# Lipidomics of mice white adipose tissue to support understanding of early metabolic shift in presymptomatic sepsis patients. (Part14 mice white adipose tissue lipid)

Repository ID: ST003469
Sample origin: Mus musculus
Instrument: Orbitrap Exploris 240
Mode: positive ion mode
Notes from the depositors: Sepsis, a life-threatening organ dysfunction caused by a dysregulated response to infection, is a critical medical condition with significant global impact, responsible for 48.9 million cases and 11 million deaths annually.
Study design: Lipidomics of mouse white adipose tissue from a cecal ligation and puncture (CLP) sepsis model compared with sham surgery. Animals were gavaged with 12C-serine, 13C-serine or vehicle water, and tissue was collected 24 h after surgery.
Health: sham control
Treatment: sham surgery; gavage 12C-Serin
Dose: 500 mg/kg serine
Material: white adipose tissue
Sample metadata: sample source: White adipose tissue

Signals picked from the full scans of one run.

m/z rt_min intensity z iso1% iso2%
430.089 7.23 1.5e5 - - -
800.323 7.24 1.1e6 - - -
765.191 7.24 4.4e5 1 65 -
785.286 7.24 2.9e5 - - -
565.354 7.24 1.8e5 - - -
202.078 7.26 1.3e6 1 12 -
761.201 7.26 1.0e6 1 75 42
790.247 7.26 5.9e5 - - -
791.248 7.26 5.0e5 1 72 33
816.263 7.26 2.8e5 - - -
203.086 7.26 2.4e5 - - -
299.062 7.26 2.1e5 1 31 -
750.217 7.26 2.0e5 - - -
528.411 7.26 1.9e5 - - -
760.200 7.27 1.2e6 - - -
1210.814 7.27 1.7e5 - - -
446.121 7.27 1.5e5 - - -
732.554 7.28 1.8e6 1 44 12
429.373 7.28 2.7e5 - - -
764.199 7.29 1.9e5 - - -
774.565 7.29 1.6e5 - - -
454.462 7.33 2.0e5 1 28 -
906.314 7.33 1.6e5 1 67 55
1000.268 7.36 1.6e5 1 97 70
630.510 7.40 5.3e5 1 45 13
862.287 7.40 2.2e5 - - -
764.523 7.41 1.1e6 1 48 12
863.288 7.41 2.0e5 1 78 42
635.465 7.41 1.8e5 1 51 -
804.550 7.43 1.5e5 1 55 -
865.651 7.50 1.8e5 1 52 -
554.478 7.52 3.5e5 1 43 -
659.527 7.53 2.3e5 1 44 -
559.433 7.54 2.0e5 1 33 -
702.492 7.58 2.3e5 2 89 -
857.185 7.59 1.6e6 1 80 65
875.158 7.59 8.9e5 1 60 33
788.233 7.60 8.8e5 1 70 41
864.231 7.60 7.5e5 1 79 78
687.219 7.60 6.8e5 - - -
879.243 7.60 5.1e5 - - -
821.185 7.60 2.4e5 1 57 -
817.193 7.61 1.3e6 1 78 59
873.160 7.61 1.2e6 - - -
705.591 7.61 6.3e5 1 43 15
878.243 7.61 3.8e5 - - -
836.199 7.62 1.2e6 1 85 63
874.161 7.62 1.1e6 - - -
912.199 7.62 2.5e5 1 71 69
558.486 7.62 2.5e5 - - -
893.256 7.62 2.4e5 - - -
790.538 7.63 1.2e6 1 52 15
686.219 7.63 8.2e5 - - -
688.217 7.63 4.5e5 1 50 26
518.493 7.63 4.3e5 1 35 -
604.493 7.63 1.5e5 1 48 -
536.504 7.64 6.1e5 1 39 -
609.593 7.64 2.5e5 1 37 -
810.593 7.67 4.2e5 - - -
526.431 7.68 2.7e5 1 33 -
344.228 7.68 1.6e5 - - -
736.542 7.70 4.2e5 1 47 -
379.014 7.70 3.9e5 - - -
630.509 7.70 2.5e5 1 41 -
925.271 7.70 2.3e5 1 62 -
759.224 7.70 1.9e5 - - -
790.249 7.71 3.5e5 1 78 60
802.247 7.71 2.5e5 - - -
725.165 7.71 1.6e5 - - -
669.155 7.72 1.8e6 1 68 47
842.522 7.72 4.4e5 1 53 -
803.248 7.72 2.7e5 - - -
686.182 7.72 2.1e5 1 59 44
832.499 7.72 1.6e5 - - -
711.202 7.72 1.6e5 1 69 -
797.161 7.73 1.6e6 1 70 67
832.295 7.73 4.8e5 1 66 52
759.502 7.73 2.3e5 - - -
863.288 7.73 2.1e5 1 73 -
917.544 7.73 1.9e5 1 67 -
835.373 7.73 1.5e5 - - -
780.551 7.74 1.9e6 1 44 -
781.187 7.74 1.4e6 1 80 59
796.525 7.74 3.3e5 1 58 -
862.287 7.74 2.3e5 - - -
812.544 7.75 2.7e5 - - -
398.762 7.75 2.7e5 2 61 -
759.664 7.75 2.5e5 - - -
758.222 7.75 2.4e5 - - -
910.511 7.75 2.2e5 1 40 -
274.274 7.75 1.9e5 - - -
667.176 7.75 1.6e5 - - -
419.316 7.83 8.7e5 - - -
690.505 7.83 1.9e5 1 48 -
629.195 7.83 1.8e5 - - -
721.164 7.87 1.9e5 1 67 58
743.283 7.87 1.8e5 - - -
801.081 7.88 1.8e5 2 96 -
728.266 7.89 1.3e6 1 71 59
580.494 7.89 4.0e5 1 39 -
445.367 7.89 3.3e5 1 39 -
534.724 7.89 3.0e5 - - -
714.250 7.89 1.7e5 1 60 54
806.567 7.90 5.3e5 - - -
593.158 7.90 2.5e5 - - -
892.542 7.90 1.8e5 - - -
852.231 7.91 9.6e5 1 73 57
742.284 7.91 2.5e5 - - -
912.198 7.91 2.4e5 - - -
594.157 7.91 1.7e5 3 65 -
566.457 7.92 4.7e5 1 39 -
914.196 7.92 2.1e5 1 54 -
950.801 7.92 1.8e5 1 60 -
452.363 7.93 1.3e6 1 35 6
468.336 7.93 4.9e5 1 27 -
908.294 7.93 3.6e5 1 91 67
807.570 7.93 2.7e5 - - -
880.261 7.95 4.3e5 1 80 76
503.470 7.95 2.9e5 - - -
913.198 7.95 2.2e5 - - -
894.277 7.95 2.2e5 1 80 70
488.434 7.96 5.1e5 1 45 -
868.539 7.96 1.7e5 - - -
740.522 7.97 1.4e6 - - -
784.490 7.97 2.0e5 - - -
585.449 7.99 1.7e5 - - -
741.526 8.00 6.5e5 1 26 -
761.201 8.05 5.2e5 - - -
228.105 8.05 2.7e5 - - -
760.201 8.06 5.4e5 - - -
482.405 8.06 2.8e5 - - -
1166.134 8.07 5.3e5 - - -
716.522 8.08 5.4e5 - - -
554.176 8.08 4.2e5 - - -
815.214 8.09 1.6e6 1 80 73
892.232 8.09 1.5e6 - - -
628.194 8.09 4.9e5 - - -
950.284 8.09 4.8e5 - - -
231.315 8.09 3.6e5 - - -
925.368 8.10 1.7e6 - - -
951.281 8.10 1.4e6 - - -
268.978 8.10 1.1e6 - - -
231.570 8.10 5.0e5 - - -
223.064 8.10 4.9e5 - - -
227.452 8.10 4.8e5 - - -
938.286 8.11 1.2e6 1 84 73
203.081 8.11 1.1e6 - - -
965.297 8.11 9.9e5 - - -
371.101 8.11 9.5e5 - - -
308.026 8.11 6.7e5 - - -
225.043 8.11 6.5e5 - - -
231.820 8.11 3.9e5 - - -
299.062 8.12 1.7e6 - - -
925.427 8.12 1.0e6 1 76 -
429.089 8.12 8.6e5 - - -
231.071 8.12 7.8e5 - - -
227.448 8.12 6.7e5 - - -
911.244 8.12 4.6e5 - - -
231.564 8.12 3.7e5 - - -
925.114 8.13 1.0e6 1 86 -
833.225 8.13 9.1e5 1 79 64
653.125 8.13 8.5e5 - - -
893.231 8.13 8.1e5 - - -
445.120 8.13 7.5e5 - - -
878.282 8.13 7.2e5 1 77 -
1024.341 8.13 5.8e5 1 71 93
231.321 8.13 5.5e5 - - -
892.293 8.13 5.1e5 - - -
281.051 8.13 4.9e5 - - -
909.246 8.13 4.3e5 - - -
203.086 8.14 1.8e6 - - -
285.010 8.14 1.3e6 - - -
654.125 8.14 6.4e5 - - -
360.028 8.14 6.3e5 - - -
836.222 8.16 5.1e5 - - -
361.026 8.16 3.8e5 - - -
350.892 8.17 2.9e5 - - -
482.405 8.20 3.3e5 - - -
258.098 8.21 2.6e5 - - -
580.493 8.22 3.6e5 1 53 -
857.185 8.23 2.0e6 - - -
885.260 8.23 5.7e5 - - -
866.246 8.23 4.1e5 - - -
858.185 8.24 1.9e6 - - -
859.185 8.24 1.7e6 1 50 22
905.554 8.24 1.8e5 - - -
873.160 8.25 1.9e6 1 72 77
817.192 8.25 1.5e6 1 84 70
775.595 8.25 1.3e6 1 47 -
745.153 8.25 3.0e5 - - -
837.565 8.25 2.9e5 1 46 -
914.289 8.25 1.7e5 - - -
514.395 8.25 1.7e5 - - -
867.246 8.26 2.7e5 - - -
879.243 8.26 2.5e5 - - -
893.255 8.26 2.5e5 - - -
868.245 8.26 2.4e5 - - -
228.105 8.26 1.9e5 - - -
886.256 8.27 2.2e5 - - -
791.569 8.27 2.1e5 1 68 -
810.601 8.29 8.1e5 1 45 -
1164.136 8.29 4.6e5 1 112 96
738.504 8.29 3.7e5 1 51 -
1220.200 8.29 2.2e5 - - -
556.442 8.29 1.9e5 - - -
1221.201 8.31 3.0e5 1 82 73
806.567 8.31 1.7e5 1 52 -
767.580 8.32 2.7e5 - - -
776.232 8.33 1.9e6 1 71 55
741.195 8.33 6.7e5 1 70 53
818.279 8.33 3.8e5 - - -
1106.170 8.33 3.1e5 - - -
746.569 8.33 2.6e5 - - -
719.532 8.33 1.5e5 - - -
820.278 8.34 2.3e5 1 50 -
736.542 8.34 1.7e5 - - -
804.265 8.35 8.0e5 1 69 58
766.575 8.35 5.2e5 - - -
1104.170 8.35 2.8e5 - - -
1105.171 8.36 3.2e5 - - -
797.162 8.36 1.6e5 1 67 63
819.280 8.37 2.6e5 - - -
1107.169 8.37 1.8e5 1 80 -
748.528 8.38 1.7e6 1 48 12
910.218 8.39 8.3e5 1 92 80
966.284 8.39 1.9e5 - - -
700.235 8.43 1.9e6 1 68 46
836.198 8.49 1.5e5 1 80 74
611.465 8.51 1.3e6 1 40 10
638.270 8.51 1.0e6 1 57 35
627.439 8.51 9.6e5 1 36 13
656.525 8.51 3.1e5 1 48 -
589.483 8.51 1.7e5 1 45 -
634.541 8.53 5.7e5 1 47 12
648.557 8.53 3.5e5 1 42 13
702.211 8.57 1.8e5 - - -
764.520 8.58 3.7e5 1 46 -
772.586 8.58 3.0e5 1 50 -
796.585 8.58 2.6e5 - - -
596.169 8.64 6.1e5 1 59 45
852.250 8.64 2.3e5 - - -
774.542 8.64 1.6e5 1 52 -
954.154 8.74 1.1e6 1 92 86
1010.216 8.74 4.3e5 1 102 87
997.202 8.74 2.4e5 1 95 50
996.201 8.74 2.3e5 - - -
982.185 8.75 5.5e5 1 81 78
910.218 8.75 2.5e5 1 90 83
768.591 8.76 3.8e5 1 55 15
875.182 8.77 1.9e5 1 84 67
1074.287 8.77 1.9e5 1 91 95
700.235 8.78 1.5e6 1 65 45
852.232 8.78 2.7e5 1 72 63
711.566 8.88 3.8e5 1 42 -
760.199 8.88 1.8e5 - - -
772.585 8.93 1.8e6 1 49 13
674.513 8.97 1.7e5 1 41 -
1108.168 8.98 5.9e5 1 52 21
1164.230 8.98 3.1e5 1 49 24
1147.217 8.99 1.7e5 1 92 64
699.451 8.99 1.7e5 - - -
615.498 9.01 6.8e5 1 50 13
688.588 9.01 6.0e5 1 47 16
1160.233 9.02 7.4e5 1 101 104
798.601 9.02 2.9e5 - - -
674.572 9.03 1.8e6 1 47 12
1104.170 9.03 1.5e6 1 102 102
1132.201 9.03 3.0e5 1 99 103
656.525 9.04 3.4e5 1 44 -
661.482 9.05 1.8e5 1 43 -
746.509 9.06 1.8e5 1 50 -
810.601 9.08 4.4e5 1 58 15
928.249 9.10 7.0e5 1 56 29
891.212 9.10 6.9e5 - - -
968.295 9.10 1.9e5 - - -
731.606 9.12 1.3e6 1 49 12
1044.204 9.12 8.1e5 1 95 92
892.213 9.12 6.3e5 1 90 45
714.250 9.12 5.2e5 1 65 51
982.312 9.12 4.3e5 1 90 82
1101.266 9.12 2.4e5 1 98 71
910.221 9.12 2.2e5 1 82 -
969.299 9.12 2.1e5 - - -
954.280 9.14 4.1e5 1 88 90
745.593 9.14 2.3e5 1 30 -
834.601 9.18 6.9e5 1 53 19
744.590 9.18 4.9e5 - - -
1100.266 9.18 2.4e5 - - -
750.544 9.24 4.7e5 1 48 19
546.488 9.29 1.2e6 1 39 8
473.399 9.29 5.7e5 1 32 7
756.552 9.29 1.6e5 - - -
490.426 9.30 9.8e5 1 37 6
518.457 9.30 7.1e5 1 38 7
594.244 9.30 4.6e5 1 55 33
532.473 9.30 3.9e5 1 40 8
653.454 9.30 1.8e5 - - -
895.187 9.33 2.1e5 - - -
1194.818 9.38 6.0e5 1 82 39
1215.747 9.38 4.0e5 1 77 44
1222.849 9.42 1.7e5 1 70 39
760.238 9.44 2.8e5 - - -
761.239 9.47 2.3e5 1 70 41
834.219 9.50 7.0e5 1 79 62
1162.232 9.50 3.0e5 1 68 54
1160.233 9.50 2.6e5 1 97 -
700.528 9.52 8.2e5 1 50 -
724.587 9.52 1.5e5 - - -
1105.171 9.53 7.1e5 1 95 -
743.193 9.54 3.0e5 1 45 -
1108.167 9.54 2.8e5 1 49 31
1074.288 9.54 1.5e5 1 85 81
818.200 9.55 3.4e5 - - -
710.572 9.55 2.5e5 1 48 -
682.541 9.56 1.0e6 1 49 16
1104.170 9.56 7.5e5 - - -
801.161 9.56 3.9e5 - - -
859.305 9.56 3.9e5 - - -
865.267 9.56 3.4e5 1 79 -
845.291 9.56 2.7e5 - - -
759.227 9.56 1.8e5 - - -
702.536 9.56 1.5e5 - - -
874.342 9.57 1.2e6 1 85 62
741.194 9.57 4.5e5 - - -
931.202 9.57 2.5e5 - - -
970.295 9.57 1.9e5 - - -
704.515 9.57 1.6e5 - - -
985.238 9.57 1.5e5 - - -
860.326 9.58 5.3e5 1 80 64
703.469 9.58 3.7e5 1 58 25
299.062 9.58 3.7e5 - - -
839.209 9.58 3.1e5 1 70 71
968.295 9.58 2.5e5 - - -
926.251 9.59 1.8e6 1 85 77
891.211 9.59 5.1e5 1 78 82
877.341 9.59 4.8e5 1 43 -
687.496 9.59 4.8e5 1 56 -
864.266 9.59 3.9e5 - - -
742.196 9.59 3.6e5 - - -
730.538 9.59 3.5e5 1 44 -
819.178 9.59 3.4e5 1 77 51
782.567 9.59 3.0e5 1 57 -
802.163 9.59 2.8e5 1 71 -
948.179 9.59 1.9e5 1 81 75
359.029 9.59 1.8e5 - - -
660.488 9.59 1.7e5 - - -
867.265 9.59 1.5e5 - - -
982.312 9.60 7.3e5 1 93 90
954.283 9.60 6.9e5 1 84 67
757.621 9.60 3.1e5 1 53 -
758.222 9.60 2.3e5 - - -
932.205 9.60 2.3e5 1 82 59
620.525 9.60 1.8e5 - - -
832.294 9.60 1.5e5 - - -
202.078 9.61 1.5e6 1 12 -
512.416 9.61 2.2e5 - - -
690.264 9.62 3.4e5 - - -
947.179 9.62 2.4e5 - - -
1047.202 9.62 2.3e5 1 70 -
916.117 9.62 2.2e5 - - -
969.299 9.62 2.1e5 - - -
355.070 9.62 2.0e5 - - -
1044.203 9.63 3.8e5 1 100 -
203.086 9.63 3.5e5 - - -
938.304 9.63 1.8e5 - - -
232.928 9.65 1.6e5 - - -
1001.269 9.66 3.8e5 1 87 45
1000.268 9.66 3.8e5 - - -
1101.266 9.68 1.6e5 1 104 -
936.305 9.68 1.5e5 - - -
1028.173 9.69 1.6e5 - - -
658.541 9.71 1.9e5 1 50 -
538.519 9.76 2.0e6 1 42 8
520.509 9.76 1.4e6 1 39 8
560.502 9.76 7.4e5 1 38 8
611.609 9.76 7.0e5 1 43 -
603.438 9.77 2.6e5 - - -
1108.168 9.78 3.0e5 1 59 -
1160.232 9.79 3.5e5 1 110 98
1104.170 9.80 7.6e5 1 101 102
792.554 9.83 1.1e6 1 59 16
928.267 9.84 2.8e5 1 45 -
482.493 9.84 1.7e5 - - -
1029.173 9.86 1.8e5 1 74 50
832.582 9.86 1.6e5 - - -
879.159 9.87 4.1e5 - - -
920.112 9.88 2.0e5 - - -
936.234 9.89 1.9e6 1 92 79
890.283 9.89 1.5e6 1 84 70
877.160 9.89 5.6e5 - - -
862.252 9.90 2.5e5 - - -
880.160 9.90 2.4e5 1 51 -
863.253 9.90 2.3e5 1 69 59
909.202 9.90 2.0e5 - - -
910.203 9.90 1.8e5 - - -
908.201 9.90 1.5e5 - - -
950.249 9.91 1.6e6 1 92 78
915.116 9.91 1.2e6 1 92 95
899.139 9.91 6.8e5 1 79 77
920.203 9.91 2.9e5 - - -
